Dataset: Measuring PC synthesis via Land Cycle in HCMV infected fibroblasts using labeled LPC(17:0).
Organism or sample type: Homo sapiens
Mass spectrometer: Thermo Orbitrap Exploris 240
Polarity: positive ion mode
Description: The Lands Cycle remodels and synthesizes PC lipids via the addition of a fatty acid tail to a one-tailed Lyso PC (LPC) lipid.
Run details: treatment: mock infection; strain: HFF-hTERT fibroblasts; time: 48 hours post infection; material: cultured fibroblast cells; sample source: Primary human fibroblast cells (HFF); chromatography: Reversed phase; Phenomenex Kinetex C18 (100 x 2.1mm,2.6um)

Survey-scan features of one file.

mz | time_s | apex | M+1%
437.273 | 1633 | 9.0e4 | -
613.182 | 1633 | 8.8e4 | -
429.089 | 1633 | 6.1e4 | -
483.347 | 1634 | 1.0e5 | 46
437.324 | 1634 | 5.3e4 | -
307.280 | 1635 | 7.0e4 | -
469.220 | 1636 | 5.6e4 | -
835.239 | 1636 | 5.1e4 | -
306.277 | 1637 | 3.0e5 | -
341.305 | 1637 | 1.7e5 | 29
359.316 | 1637 | 1.5e5 | -
422.217 | 1637 | 9.0e4 | -
363.253 | 1637 | 6.2e4 | -
385.415 | 1637 | 5.3e4 | -
394.223 | 1638 | 3.6e5 | 30
381.298 | 1638 | 3.4e5 | 24
436.269 | 1638 | 3.1e5 | -
642.567 | 1638 | 7.6e4 | -
310.311 | 1638 | 7.2e4 | -
670.598 | 1638 | 4.8e4 | 64
425.174 | 1641 | 5.3e4 | -
776.233 | 1642 | 6.7e4 | -
376.212 | 1642 | 3.2e5 | 29
777.233 | 1642 | 6.6e4 | 57
700.253 | 1643 | 7.0e4 | -
336.326 | 1643 | 5.7e4 | -
480.395 | 1646 | 5.7e4 | -
393.290 | 1647 | 2.7e5 | -
372.319 | 1647 | 8.6e4 | -
494.411 | 1647 | 2.7e5 | -
419.243 | 1647 | 6.0e4 | -
465.355 | 1647 | 5.8e4 | -
441.225 | 1648 | 2.9e5 | -
464.373 | 1648 | 2.2e5 | 28
803.543 | 1648 | 1.8e5 | -
451.361 | 1648 | 1.5e5 | 21
400.181 | 1648 | 1.3e5 | -
558.473 | 1648 | 1.2e5 | -
429.240 | 1648 | 1.2e5 | -
280.162 | 1648 | 1.0e5 | -
